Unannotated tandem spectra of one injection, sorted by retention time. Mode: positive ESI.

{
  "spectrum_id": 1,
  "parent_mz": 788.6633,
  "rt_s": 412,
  "mz_array": [125.000,184.073,185.075,186.077,786.094],
  "intensity_array": [0.074,1.000,0.577,0.336,0.158]
}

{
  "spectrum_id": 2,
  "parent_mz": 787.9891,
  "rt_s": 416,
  "mz_array": [125.000,184.073,185.076,785.097],
  "intensity_array": [0.082,1.000,0.363,0.116]
}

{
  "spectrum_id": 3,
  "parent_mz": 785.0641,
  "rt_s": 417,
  "mz_array": [184.073,185.076,782.574,785.066],
  "intensity_array": [1.000,0.070,0.050,0.125]
}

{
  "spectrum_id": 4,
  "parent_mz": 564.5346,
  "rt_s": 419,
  "mz_array": [250.252,262.258,264.265,546.528],
  "intensity_array": [0.043,0.358,0.121,1.000]
}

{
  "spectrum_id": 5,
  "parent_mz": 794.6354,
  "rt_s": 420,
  "mz_array": [184.073,653.551],
  "intensity_array": [0.555,1.000]
}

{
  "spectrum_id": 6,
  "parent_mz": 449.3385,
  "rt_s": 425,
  "mz_array": [59.062,330.245],
  "intensity_array": [1.000,0.106]
}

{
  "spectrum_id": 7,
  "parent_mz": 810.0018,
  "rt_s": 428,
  "mz_array": [184.074,626.533,750.512,750.561],
  "intensity_array": [1.000,0.068,0.055,0.054]
}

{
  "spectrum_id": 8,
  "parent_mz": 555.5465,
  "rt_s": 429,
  "mz_array": [264.270,265.272,266.273,267.278,519.525,535.533,537.531,555.543],
  "intensity_array": [0.095,0.186,0.156,0.054,0.055,0.066,1.000,0.172]
}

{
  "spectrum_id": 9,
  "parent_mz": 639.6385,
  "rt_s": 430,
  "mz_array": [88.112,264.272,311.287,312.305,509.191,534.511,552.527,621.604,622.308,622.328],
  "intensity_array": [1.000,0.268,0.517,0.259,0.236,0.969,0.246,0.261,0.470,0.392]
}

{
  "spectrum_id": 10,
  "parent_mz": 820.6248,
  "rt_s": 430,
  "mz_array": [184.074,762.606,820.628],
  "intensity_array": [0.196,0.572,1.000]
}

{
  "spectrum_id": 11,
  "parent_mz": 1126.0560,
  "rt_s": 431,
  "mz_array": [574.500,574.523,1126.052],
  "intensity_array": [0.097,1.000,0.476]
}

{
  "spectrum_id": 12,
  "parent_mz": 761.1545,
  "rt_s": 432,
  "mz_array": [184.073,185.077],
  "intensity_array": [1.000,0.219]
}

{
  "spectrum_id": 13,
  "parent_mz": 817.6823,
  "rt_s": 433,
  "mz_array": [184.073,465.347,759.636,761.594,799.671,817.680],
  "intensity_array": [0.255,0.036,0.381,0.041,0.027,1.000]
}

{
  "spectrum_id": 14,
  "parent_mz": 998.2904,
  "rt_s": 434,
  "mz_array": [281.051,341.018,355.071,371.104,429.092,445.119,503.108,579.557,963.259,998.285],
  "intensity_array": [0.044,0.042,0.143,0.172,0.135,0.115,0.045,0.028,0.112,1.000]
}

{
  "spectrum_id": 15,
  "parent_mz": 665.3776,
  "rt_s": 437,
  "mz_array": [159.082,215.142,271.208,279.117,335.178,511.214,567.269,605.320,623.330,665.373],
  "intensity_array": [0.047,0.076,0.044,0.056,0.092,0.047,0.338,0.503,1.000,0.439]
}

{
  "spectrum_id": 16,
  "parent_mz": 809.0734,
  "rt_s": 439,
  "mz_array": [184.073,580.541,624.574,625.573,626.563,748.554,749.564,750.573,751.520,809.082],
  "intensity_array": [0.739,0.094,0.219,0.797,0.108,0.106,1.000,0.130,0.104,0.063]
}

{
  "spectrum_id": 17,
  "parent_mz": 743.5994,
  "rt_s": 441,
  "mz_array": [184.072,262.251,580.542,584.581,602.524,602.588,682.544,700.499,708.581,725.594],
  "intensity_array": [0.064,0.073,0.087,0.352,0.090,1.000,0.041,0.104,0.053,0.192]
}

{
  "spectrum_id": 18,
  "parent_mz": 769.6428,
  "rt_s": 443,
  "mz_array": [184.073,262.260,606.541,610.596,628.518,628.543,628.603,710.515,726.518,751.623],
  "intensity_array": [0.156,0.046,0.048,0.388,0.058,0.137,1.000,0.053,0.114,0.167]
}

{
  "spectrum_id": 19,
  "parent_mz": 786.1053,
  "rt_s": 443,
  "mz_array": [184.073],
  "intensity_array": [1.000]
}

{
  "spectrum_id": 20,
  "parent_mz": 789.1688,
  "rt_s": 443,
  "mz_array": [184.073,185.076],
  "intensity_array": [1.000,0.131]
}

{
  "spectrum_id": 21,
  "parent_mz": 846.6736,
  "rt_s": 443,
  "mz_array": [184.073,788.620],
  "intensity_array": [0.121,1.000]
}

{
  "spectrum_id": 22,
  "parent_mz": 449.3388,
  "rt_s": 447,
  "mz_array": [59.062,410.308,419.313,449.338],
  "intensity_array": [0.516,0.032,0.175,1.000]
}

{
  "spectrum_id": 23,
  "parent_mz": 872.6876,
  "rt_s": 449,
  "mz_array": [184.073,814.637],
  "intensity_array": [0.106,1.000]
}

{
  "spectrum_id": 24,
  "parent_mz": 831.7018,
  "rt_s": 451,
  "mz_array": [184.073,773.654,831.694],
  "intensity_array": [0.192,0.230,1.000]
}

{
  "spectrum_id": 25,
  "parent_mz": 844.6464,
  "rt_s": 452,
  "mz_array": [184.073,661.555,664.626,682.633,785.547,786.604],
  "intensity_array": [0.100,0.052,0.134,0.287,0.312,1.000]
}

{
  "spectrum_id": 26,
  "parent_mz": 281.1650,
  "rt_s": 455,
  "mz_array": [122.034,149.022,150.026,151.028,205.088,206.094,207.093,281.166],
  "intensity_array": [0.042,0.629,0.788,1.000,0.058,0.051,0.191,0.202]
}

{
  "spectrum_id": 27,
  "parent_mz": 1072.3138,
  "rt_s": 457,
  "mz_array": [281.050,341.018,355.070,371.101,429.089,445.122,503.105,519.141,1037.268,1072.316],
  "intensity_array": [0.036,0.042,0.145,0.135,0.093,0.103,0.054,0.025,0.129,1.000]
}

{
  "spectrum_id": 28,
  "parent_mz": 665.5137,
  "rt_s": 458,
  "mz_array": [440.210,441.211,495.262,496.271,497.273,552.335,553.337,608.398,609.398,665.506],
  "intensity_array": [0.020,0.020,0.011,0.068,0.095,0.052,0.106,0.035,0.157,1.000]
}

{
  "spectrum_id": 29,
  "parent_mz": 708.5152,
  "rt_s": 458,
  "mz_array": [435.297,439.208,495.264,551.332,567.565,607.395,663.457,667.235,673.622,708.515],
  "intensity_array": [0.035,0.048,0.095,0.157,0.038,0.202,0.503,0.059,0.035,1.000]
}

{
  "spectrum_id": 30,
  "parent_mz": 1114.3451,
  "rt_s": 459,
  "mz_array": [59.062,1114.352],
  "intensity_array": [0.042,1.000]
}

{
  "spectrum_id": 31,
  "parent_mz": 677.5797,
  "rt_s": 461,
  "mz_array": [59.062,176.159,379.295,579.516,579.534,617.186,641.634,677.588],
  "intensity_array": [0.122,0.011,0.031,0.045,0.222,0.084,0.013,1.000]
}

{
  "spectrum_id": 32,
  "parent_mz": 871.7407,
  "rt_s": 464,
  "mz_array": [184.073,813.687,871.743],
  "intensity_array": [0.128,1.000,0.178]
}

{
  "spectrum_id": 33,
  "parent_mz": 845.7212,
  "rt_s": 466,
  "mz_array": [184.073,787.672,845.721],
  "intensity_array": [0.164,1.000,0.216]
}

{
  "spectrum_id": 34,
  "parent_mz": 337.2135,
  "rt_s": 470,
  "mz_array": [59.062,337.214],
  "intensity_array": [1.000,0.782]
}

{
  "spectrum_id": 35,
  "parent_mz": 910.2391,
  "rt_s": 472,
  "mz_array": [184.077,341.027,373.107,777.610,850.711,851.625,851.678,852.667,852.710,910.246],
  "intensity_array": [0.166,0.072,0.085,0.055,0.128,0.086,0.523,1.000,0.263,0.240]
}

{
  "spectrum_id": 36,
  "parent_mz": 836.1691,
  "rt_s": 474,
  "mz_array": [652.604,653.606,776.601,777.599,836.171],
  "intensity_array": [0.388,0.511,0.462,1.000,0.051]
}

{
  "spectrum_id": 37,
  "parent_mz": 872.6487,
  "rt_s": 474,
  "mz_array": [184.072,689.588,813.582,813.677,814.691,872.655],
  "intensity_array": [0.049,0.033,0.174,0.024,0.411,1.000]
}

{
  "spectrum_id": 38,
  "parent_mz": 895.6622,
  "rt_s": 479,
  "mz_array": [301.141,617.513],
  "intensity_array": [0.153,1.000]
}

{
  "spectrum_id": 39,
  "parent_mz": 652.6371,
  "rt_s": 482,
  "mz_array": [355.284,379.285,407.322,435.349,547.470,575.508,617.534,617.559,634.618,652.632],
  "intensity_array": [0.395,0.289,0.098,0.124,0.158,0.170,0.091,0.136,0.095,1.000]
}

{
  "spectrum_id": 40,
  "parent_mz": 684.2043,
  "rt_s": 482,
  "mz_array": [207.030,221.084,266.998,281.051,295.104,341.020,355.071,400.982,429.089,684.206],
  "intensity_array": [0.019,0.032,0.018,0.029,0.011,0.140,0.093,0.019,0.263,1.000]
}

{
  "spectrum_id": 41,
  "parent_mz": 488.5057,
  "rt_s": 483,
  "mz_array": [89.057,107.071,275.260,289.272,289.288,303.283,471.480,488.507],
  "intensity_array": [0.057,0.255,0.141,0.028,0.098,0.141,0.190,1.000]
}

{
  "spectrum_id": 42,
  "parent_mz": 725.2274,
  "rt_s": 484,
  "mz_array": [335.127,357.199,542.492,553.344,643.531,665.473,666.475,725.224],
  "intensity_array": [0.045,0.064,0.051,0.045,1.000,0.140,0.049,0.145]
}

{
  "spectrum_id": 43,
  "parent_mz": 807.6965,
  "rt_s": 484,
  "mz_array": [184.072,387.296,624.520,624.621,643.536,748.506,748.622,807.688],
  "intensity_array": [0.039,0.007,0.016,0.042,0.012,0.029,0.164,1.000]
}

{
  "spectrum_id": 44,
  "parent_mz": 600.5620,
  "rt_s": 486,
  "mz_array": [299.260,313.274,327.289,341.307,565.521,583.536,600.563],
  "intensity_array": [0.055,0.251,0.209,0.058,1.000,0.060,0.646]
}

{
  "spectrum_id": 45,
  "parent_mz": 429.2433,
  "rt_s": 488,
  "mz_array": [149.094,163.113,165.089,177.096,205.128,215.139,219.134,331.270,383.336,411.359],
  "intensity_array": [0.079,0.153,1.000,0.081,0.173,0.134,0.079,0.124,0.074,0.092]
}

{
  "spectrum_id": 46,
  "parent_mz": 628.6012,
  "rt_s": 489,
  "mz_array": [262.252,264.267,282.287,340.299,350.339,411.344,439.378,593.547,610.592,628.595],
  "intensity_array": [0.104,0.118,0.017,0.040,0.022,0.279,0.126,0.128,0.040,1.000]
}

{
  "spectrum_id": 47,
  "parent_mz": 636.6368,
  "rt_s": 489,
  "mz_array": [250.252,264.270,282.279,337.283,339.286,600.600,601.526,618.624,619.635,636.637],
  "intensity_array": [0.099,0.439,0.060,0.120,0.091,0.074,0.413,1.000,0.185,0.549]
}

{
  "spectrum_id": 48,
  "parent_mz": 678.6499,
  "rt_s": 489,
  "mz_array": [381.300,383.312,405.306,573.499,580.543,601.519,660.628,661.447,661.549,678.652],
  "intensity_array": [0.164,0.084,0.090,0.106,0.151,0.096,0.066,0.103,0.115,1.000]
}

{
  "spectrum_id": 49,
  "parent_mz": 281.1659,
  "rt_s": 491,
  "mz_array": [122.032,123.033,149.022,150.026,151.027,206.089,207.093,281.165],
  "intensity_array": [0.045,0.041,0.569,0.692,1.000,0.093,0.193,0.254]
}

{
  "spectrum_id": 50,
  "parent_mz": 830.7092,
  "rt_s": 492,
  "mz_array": [184.073,185.077,632.623,650.637,650.661,668.645,668.674,772.605,812.696,830.697],
  "intensity_array": [0.096,0.022,0.037,0.058,0.031,0.043,0.025,0.044,0.204,1.000]
}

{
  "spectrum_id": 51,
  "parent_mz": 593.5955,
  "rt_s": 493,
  "mz_array": [309.329,310.311,327.341,427.325,593.604],
  "intensity_array": [0.133,0.310,0.114,0.029,1.000]
}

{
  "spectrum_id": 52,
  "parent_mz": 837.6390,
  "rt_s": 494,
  "mz_array": [654.618,778.611],
  "intensity_array": [0.480,1.000]
}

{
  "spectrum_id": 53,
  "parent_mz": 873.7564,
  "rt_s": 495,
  "mz_array": [184.073,815.702,873.757],
  "intensity_array": [0.134,1.000,0.188]
}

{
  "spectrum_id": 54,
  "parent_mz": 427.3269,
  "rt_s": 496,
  "mz_array": [105.028,118.923,121.096,162.947,185.118,222.027,264.268,383.173,418.325,427.327],
  "intensity_array": [0.023,0.037,0.025,0.139,0.073,0.034,0.109,0.033,0.161,1.000]
}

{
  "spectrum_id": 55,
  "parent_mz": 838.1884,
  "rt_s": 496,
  "mz_array": [654.618,655.620,778.612,779.614,838.188],
  "intensity_array": [0.587,0.474,0.882,1.000,0.272]
}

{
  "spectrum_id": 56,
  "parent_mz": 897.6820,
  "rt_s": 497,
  "mz_array": [778.611,837.686,897.680],
  "intensity_array": [0.112,1.000,0.545]
}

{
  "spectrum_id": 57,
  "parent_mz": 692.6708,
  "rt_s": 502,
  "mz_array": [59.062,280.267,301.139,302.145,369.358,413.267,414.270,616.609,634.626,692.663],
  "intensity_array": [0.056,0.026,0.085,0.070,0.018,0.185,0.292,0.020,0.013,1.000]
}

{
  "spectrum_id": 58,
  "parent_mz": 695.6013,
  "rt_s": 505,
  "mz_array": [580.539,604.605],
  "intensity_array": [1.000,0.055]
}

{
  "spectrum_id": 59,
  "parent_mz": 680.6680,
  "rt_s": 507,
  "mz_array": [59.062,381.300,383.316,407.317,495.264,551.328,575.505,607.391,663.457,680.667],
  "intensity_array": [0.147,0.060,0.093,0.060,0.106,0.133,0.068,0.195,0.619,1.000]
}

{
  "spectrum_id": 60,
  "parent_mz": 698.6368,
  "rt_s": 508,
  "mz_array": [295.226,369.352,663.568],
  "intensity_array": [0.108,1.000,0.163]
}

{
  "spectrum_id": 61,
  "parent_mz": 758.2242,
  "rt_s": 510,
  "mz_array": [147.066,184.073,221.084,281.052,341.019,355.070,415.038,429.092,503.110,758.226],
  "intensity_array": [0.016,0.062,0.031,0.157,0.067,0.056,0.052,0.081,0.139,1.000]
}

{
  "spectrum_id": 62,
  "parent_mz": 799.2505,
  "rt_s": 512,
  "mz_array": [59.061,149.023,184.072,338.285,391.284,392.288,781.678,781.704,797.134,799.250],
  "intensity_array": [0.039,0.019,0.096,0.017,0.055,0.045,0.017,0.029,0.022,1.000]
}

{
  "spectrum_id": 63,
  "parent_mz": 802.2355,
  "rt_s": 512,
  "mz_array": [59.064,60.064,184.072,185.067,185.083,219.170,551.489,742.483],
  "intensity_array": [0.194,0.100,1.000,0.063,0.075,0.327,0.086,0.100]
}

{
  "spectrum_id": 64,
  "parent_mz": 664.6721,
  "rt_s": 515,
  "mz_array": [59.063,278.282,279.291,495.265,496.270,552.337,608.400,629.541,646.642,664.672],
  "intensity_array": [0.065,0.072,0.078,0.093,0.222,0.256,0.331,0.098,0.578,1.000]
}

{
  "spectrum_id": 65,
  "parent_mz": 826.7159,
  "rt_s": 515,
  "mz_array": [184.075,264.269,628.640,646.650,664.665,766.598,808.710],
  "intensity_array": [0.051,0.197,0.155,0.440,0.062,0.047,1.000]
}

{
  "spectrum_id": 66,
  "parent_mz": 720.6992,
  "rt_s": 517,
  "mz_array": [59.063,184.072,369.350,579.538,644.622,644.649,661.553,703.570,703.604,720.700],
  "intensity_array": [0.049,0.025,0.053,0.222,0.018,0.012,0.012,0.016,0.025,1.000]
}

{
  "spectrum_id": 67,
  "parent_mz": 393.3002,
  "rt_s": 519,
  "mz_array": [121.029,149.024,150.027,151.029,167.035,168.039,169.040,263.157,280.165,281.155],
  "intensity_array": [0.054,1.000,0.897,0.720,0.165,0.142,0.118,0.058,0.108,0.061]
}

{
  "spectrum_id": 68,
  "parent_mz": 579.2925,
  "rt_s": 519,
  "mz_array": [301.141,579.293],
  "intensity_array": [1.000,0.173]
}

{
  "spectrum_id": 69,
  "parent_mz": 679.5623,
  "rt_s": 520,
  "mz_array": [293.213,311.219,369.354,511.244,644.564,644.595,658.613,658.630,662.477,679.568],
  "intensity_array": [0.240,0.070,1.000,0.150,0.086,0.103,0.064,0.194,0.130,0.752]
}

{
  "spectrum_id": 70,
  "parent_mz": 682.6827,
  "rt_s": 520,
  "mz_array": [59.061,439.373,439.390,465.399,493.424,553.342,609.393,619.632,665.462,682.686],
  "intensity_array": [0.059,0.080,0.070,0.192,0.143,0.122,0.122,0.128,1.000,0.729]
}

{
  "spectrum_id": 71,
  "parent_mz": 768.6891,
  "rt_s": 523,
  "mz_array": [88.112,184.074,309.302,310.309,361.275,467.374,495.415,579.535,627.550,768.686],
  "intensity_array": [0.110,0.025,0.008,0.024,0.008,0.016,0.008,0.014,0.014,1.000]
}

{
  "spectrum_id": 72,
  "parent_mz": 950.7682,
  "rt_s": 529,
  "mz_array": [672.627,950.773],
  "intensity_array": [0.744,1.000]
}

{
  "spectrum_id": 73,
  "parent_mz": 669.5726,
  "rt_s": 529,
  "mz_array": [314.278,341.302,367.328,368.321,369.353,395.350,634.557,634.591,651.639,652.579],
  "intensity_array": [0.089,0.139,0.164,0.123,1.000,0.097,0.169,0.741,0.151,0.096]
}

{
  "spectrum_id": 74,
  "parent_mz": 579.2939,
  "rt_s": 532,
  "mz_array": [301.141,579.295],
  "intensity_array": [1.000,0.170]
}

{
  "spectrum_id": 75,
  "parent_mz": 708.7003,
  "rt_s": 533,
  "mz_array": [59.063,409.332,411.348,435.347,463.379,547.474,575.505,603.532,632.634,708.696],
  "intensity_array": [0.214,0.065,0.130,0.111,0.029,0.032,0.109,0.030,0.080,1.000]
}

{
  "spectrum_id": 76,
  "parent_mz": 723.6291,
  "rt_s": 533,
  "mz_array": [59.063,74.097,264.270,495.267,551.326,632.636,650.644,663.453,706.504,723.619],
  "intensity_array": [0.062,0.191,0.194,0.130,0.150,1.000,0.455,0.762,0.306,0.546]
}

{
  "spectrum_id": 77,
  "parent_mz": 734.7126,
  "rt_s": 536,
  "mz_array": [435.348,437.365,439.381,463.381,489.398,517.427,545.459,573.490,601.526,717.606],
  "intensity_array": [0.318,0.688,0.714,0.189,0.314,1.000,0.255,0.215,0.305,0.292]
}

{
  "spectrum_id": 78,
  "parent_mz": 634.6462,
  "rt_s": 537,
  "mz_array": [264.267,265.270,266.284,268.301,284.295,368.389,616.638,634.651],
  "intensity_array": [0.017,0.022,0.142,0.035,0.026,0.057,0.268,1.000]
}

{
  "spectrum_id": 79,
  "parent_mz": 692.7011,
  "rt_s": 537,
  "mz_array": [59.063,301.144,302.146,413.269,414.270,657.570,692.703],
  "intensity_array": [0.081,0.167,0.131,0.370,0.651,0.028,1.000]
}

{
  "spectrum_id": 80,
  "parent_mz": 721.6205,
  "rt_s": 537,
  "mz_array": [59.063,88.112,369.353,370.355,397.277,451.226,580.540,616.639,634.651,686.625],
  "intensity_array": [0.640,1.000,0.469,0.475,0.114,0.234,0.353,0.111,0.547,0.163]
}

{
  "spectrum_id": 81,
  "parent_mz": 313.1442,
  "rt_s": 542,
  "mz_array": [91.055,121.025,149.022,205.087,239.071,295.219,296.202,313.147],
  "intensity_array": [0.699,0.046,1.000,0.279,0.104,0.144,0.091,0.482]
}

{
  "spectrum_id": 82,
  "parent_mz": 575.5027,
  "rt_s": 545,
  "mz_array": [95.086,149.022,150.025,205.084,206.088,279.161,280.162,296.185,575.507],
  "intensity_array": [0.010,0.149,0.043,0.104,0.079,0.198,0.243,0.012,1.000]
}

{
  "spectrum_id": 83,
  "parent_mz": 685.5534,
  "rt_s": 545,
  "mz_array": [411.347,412.350,439.378,440.382,467.410,468.413,495.443,496.444,523.475,524.477],
  "intensity_array": [0.428,0.663,0.389,0.699,0.447,1.000,0.160,0.464,0.110,0.337]
}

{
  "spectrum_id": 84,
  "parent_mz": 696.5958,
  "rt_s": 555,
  "mz_array": [293.211,311.222,339.289,369.353,397.369,581.541,661.611,679.571,696.599],
  "intensity_array": [0.035,0.060,0.034,0.484,0.040,0.042,0.130,0.028,1.000]
}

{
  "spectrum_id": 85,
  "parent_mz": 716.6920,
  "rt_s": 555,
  "mz_array": [59.062,282.282,337.273,460.354,524.482,575.508,601.556,609.255,681.584,716.694],
  "intensity_array": [0.141,0.007,0.012,0.007,0.007,0.013,0.011,0.024,0.008,1.000]
}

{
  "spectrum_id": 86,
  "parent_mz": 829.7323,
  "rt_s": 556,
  "mz_array": [184.073,261.220,551.503,573.491,601.525,687.569,769.571,811.707,811.737,829.727],
  "intensity_array": [0.036,0.043,0.167,0.213,0.021,0.017,0.023,0.030,0.045,1.000]
}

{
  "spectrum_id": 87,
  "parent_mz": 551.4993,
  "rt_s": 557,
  "mz_array": [95.082,111.118,123.118,239.241,431.252,506.364,551.507],
  "intensity_array": [0.008,0.006,0.006,0.028,0.005,0.012,1.000]
}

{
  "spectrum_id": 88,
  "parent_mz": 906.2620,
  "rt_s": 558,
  "mz_array": [221.085,281.053,295.102,341.018,355.070,415.039,429.092,503.108,889.239,906.264],
  "intensity_array": [0.027,0.032,0.012,0.038,0.103,0.012,0.159,0.012,0.014,1.000]
}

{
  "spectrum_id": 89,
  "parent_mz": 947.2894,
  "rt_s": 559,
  "mz_array": [59.063,947.290],
  "intensity_array": [0.029,1.000]
}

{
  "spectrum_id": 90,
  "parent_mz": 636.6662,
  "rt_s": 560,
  "mz_array": [268.300,286.311,368.393,601.513,618.619,618.659,619.575,619.629,619.659,636.667],
  "intensity_array": [0.153,0.030,0.059,0.026,0.016,0.221,0.011,0.046,0.026,1.000]
}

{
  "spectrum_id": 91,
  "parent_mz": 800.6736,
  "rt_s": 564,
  "mz_array": [264.268,502.498,718.603,782.742],
  "intensity_array": [0.172,0.181,0.047,1.000]
}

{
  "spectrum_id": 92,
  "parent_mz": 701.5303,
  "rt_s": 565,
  "mz_array": [184.070,319.218,338.275,383.372,439.391,581.503,603.520,683.698],
  "intensity_array": [1.000,0.337,0.260,0.277,0.592,0.455,0.463,0.370]
}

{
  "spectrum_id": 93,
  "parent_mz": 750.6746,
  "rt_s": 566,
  "mz_array": [88.113,451.378,453.394,477.396,479.411,493.428,505.429,507.438,549.492,750.668],
  "intensity_array": [0.131,0.045,0.058,0.064,0.050,0.050,0.031,0.047,0.116,1.000]
}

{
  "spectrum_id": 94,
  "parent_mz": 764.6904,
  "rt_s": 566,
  "mz_array": [102.129,465.398,467.411,491.394,491.412,493.430,519.444,521.458,547.477,579.534],
  "intensity_array": [0.630,0.357,0.450,0.160,0.187,1.000,0.568,0.476,0.696,0.776]
}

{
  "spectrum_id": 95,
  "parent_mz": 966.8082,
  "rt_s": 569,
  "mz_array": [577.517,601.523,603.541,605.548,629.560,649.517,895.745,931.785,948.826,966.805],
  "intensity_array": [0.023,0.020,0.157,0.041,0.033,0.027,0.021,0.354,0.023,1.000]
}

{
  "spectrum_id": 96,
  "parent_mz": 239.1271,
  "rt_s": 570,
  "mz_array": [59.062,77.043,91.051,105.031,119.085,163.076,170.076,197.097,222.915,227.192],
  "intensity_array": [0.193,0.163,0.101,0.399,0.116,1.000,0.380,0.260,0.079,0.160]
}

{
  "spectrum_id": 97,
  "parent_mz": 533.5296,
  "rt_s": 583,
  "mz_array": [59.062,83.083,97.104,143.123,149.129,203.175,237.220,255.234,516.400,533.533],
  "intensity_array": [0.025,0.024,0.048,0.023,0.048,0.019,0.070,0.073,0.148,1.000]
}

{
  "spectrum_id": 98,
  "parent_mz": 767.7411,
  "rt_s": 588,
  "mz_array": [467.411,468.414,493.426,494.430,496.445,521.458,522.461,550.492,577.520,578.523],
  "intensity_array": [0.623,0.894,0.591,1.000,0.333,0.266,0.595,0.574,0.233,0.753]
}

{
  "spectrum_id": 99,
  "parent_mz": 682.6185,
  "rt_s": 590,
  "mz_array": [161.135,297.242,367.339,369.352,385.348,608.394,609.403,665.467,682.622],
  "intensity_array": [0.050,0.059,0.344,0.963,0.195,0.052,0.083,0.473,1.000]
}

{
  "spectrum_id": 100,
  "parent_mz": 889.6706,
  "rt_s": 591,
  "mz_array": [88.113,575.507,576.506,578.527,601.517,602.524,603.539,604.541,872.747,889.674],
  "intensity_array": [0.259,0.074,0.147,0.066,0.174,0.384,0.044,0.105,0.065,1.000]
}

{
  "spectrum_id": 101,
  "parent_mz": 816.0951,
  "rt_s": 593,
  "mz_array": [184.073,185.077,509.448,547.482,551.508,551.518,577.515,758.589,797.671,816.100],
  "intensity_array": [1.000,0.075,0.060,0.049,0.081,0.049,0.239,0.076,0.059,0.079]
}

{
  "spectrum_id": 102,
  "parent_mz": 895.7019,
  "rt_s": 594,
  "mz_array": [573.490,574.494,576.509,596.477,597.491,598.494,599.507,600.508,624.509,878.736],
  "intensity_array": [0.511,0.839,0.236,0.251,0.356,0.687,0.307,0.581,0.325,1.000]
}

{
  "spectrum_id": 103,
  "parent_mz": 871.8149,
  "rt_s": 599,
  "mz_array": [572.478,573.489,574.492,575.504,576.508,597.490,598.493,599.506,600.508,854.734],
  "intensity_array": [0.301,0.583,0.785,0.470,0.631,0.417,0.640,0.377,0.592,1.000]
}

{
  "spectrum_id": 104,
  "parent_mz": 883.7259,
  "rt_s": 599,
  "mz_array": [550.495,561.484,562.493,564.508,585.490,586.497,588.508,624.511,865.824,866.733],
  "intensity_array": [0.128,0.587,1.000,0.169,0.114,0.269,0.122,0.258,0.955,0.749]
}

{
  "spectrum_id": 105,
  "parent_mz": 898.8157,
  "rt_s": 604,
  "mz_array": [576.509,577.512,598.493,599.498,600.508,601.513,602.523,603.526,863.740,881.754],
  "intensity_array": [0.141,0.141,0.411,0.628,0.623,0.803,0.499,0.560,0.133,1.000]
}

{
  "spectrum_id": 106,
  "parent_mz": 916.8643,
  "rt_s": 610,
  "mz_array": [88.113,264.267,601.515,603.534,605.550,612.609,617.517,898.846,899.771,913.900],
  "intensity_array": [0.891,0.082,0.125,0.596,1.000,0.116,0.046,0.051,0.258,0.045]
}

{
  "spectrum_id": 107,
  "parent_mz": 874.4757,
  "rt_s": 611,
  "mz_array": [574.493,575.502,576.508,577.511,578.524,599.506,600.509,601.513,602.526,857.754],
  "intensity_array": [0.289,0.631,1.000,0.747,0.171,0.298,0.778,0.670,0.178,0.648]
}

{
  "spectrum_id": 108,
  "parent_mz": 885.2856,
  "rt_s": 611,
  "mz_array": [264.268,563.503,564.502,580.827,581.831,586.594,612.887,866.831,867.839,885.292],
  "intensity_array": [0.190,0.390,0.230,0.362,0.189,0.176,0.179,1.000,0.618,0.832]
}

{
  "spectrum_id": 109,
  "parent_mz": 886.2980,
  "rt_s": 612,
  "mz_array": [264.267,563.510,564.507,581.838,587.595,589.512,613.893,867.838,868.832,886.295],
  "intensity_array": [0.078,0.084,0.198,0.491,0.077,0.072,0.234,0.634,0.082,1.000]
}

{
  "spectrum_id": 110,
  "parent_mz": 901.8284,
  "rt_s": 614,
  "mz_array": [599.504,600.509,601.515,602.520,603.530,604.534,605.545,606.547,628.532,884.776],
  "intensity_array": [0.148,0.407,0.810,1.000,0.892,0.828,0.243,0.199,0.124,0.941]
}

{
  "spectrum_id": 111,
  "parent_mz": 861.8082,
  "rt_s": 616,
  "mz_array": [561.489,562.492,563.504,564.508,576.508,587.505,588.508,601.521,602.525,844.751],
  "intensity_array": [0.427,0.749,0.589,1.000,0.529,0.289,0.623,0.330,0.745,0.307]
}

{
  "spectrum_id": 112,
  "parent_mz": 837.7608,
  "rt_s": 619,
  "mz_array": [537.489,538.492,549.487,550.496,563.504,564.507,577.515,578.521,592.545,837.766],
  "intensity_array": [0.052,0.109,0.016,0.029,0.053,0.117,0.031,0.079,0.030,1.000]
}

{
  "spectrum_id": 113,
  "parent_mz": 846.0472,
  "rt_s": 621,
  "mz_array": [547.453,548.493,548.586,549.479,550.507,575.514,600.505,743.604,758.549,828.798],
  "intensity_array": [0.154,0.155,0.155,0.155,0.232,0.158,0.243,0.270,1.000,0.095]
}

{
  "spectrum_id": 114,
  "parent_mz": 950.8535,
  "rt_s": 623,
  "mz_array": [575.504,577.521,601.521,603.537,629.551,649.522,651.536,653.551,677.554,933.795],
  "intensity_array": [0.200,0.343,0.218,0.775,0.343,0.335,0.914,0.539,0.361,1.000]
}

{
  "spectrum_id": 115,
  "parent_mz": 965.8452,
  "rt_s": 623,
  "mz_array": [59.062,601.524,880.745,905.754,905.787,907.766],
  "intensity_array": [0.193,0.065,1.000,0.194,0.070,0.151]
}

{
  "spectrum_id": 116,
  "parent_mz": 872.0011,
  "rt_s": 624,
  "mz_array": [573.490,574.490,574.515,575.515,577.520,597.477,598.477,598.504,599.523,854.738],
  "intensity_array": [0.271,0.232,0.271,1.000,0.233,0.237,0.277,0.542,0.237,0.891]
}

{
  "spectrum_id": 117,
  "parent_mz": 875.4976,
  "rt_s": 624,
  "mz_array": [263.238,575.505,576.508,577.520,578.523,601.520,602.524,603.539,604.539,858.767],
  "intensity_array": [0.080,0.929,0.924,0.892,0.874,0.983,1.000,0.112,0.196,0.433]
}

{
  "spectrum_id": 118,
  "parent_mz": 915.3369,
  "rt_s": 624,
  "mz_array": [609.868,610.875,611.881,612.888,613.894,915.339],
  "intensity_array": [0.070,0.565,0.602,0.406,0.172,1.000]
}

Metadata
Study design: Plasma from bariatric weight loss clinic patients with different glycemic status (normoglycemic, pre-diabetic, diabetic) and with or without neuropathy was profiled by untargeted metabolomics. The design allows comparing glycemic groups and neuropathy status.
Sample: run type: pooled QC; method: reversed-phase LC-MS positive mode QTOF
Dataset: Metabolomics Workbench ST000743 - GNPS - Metabolomics of bariatric weight loss
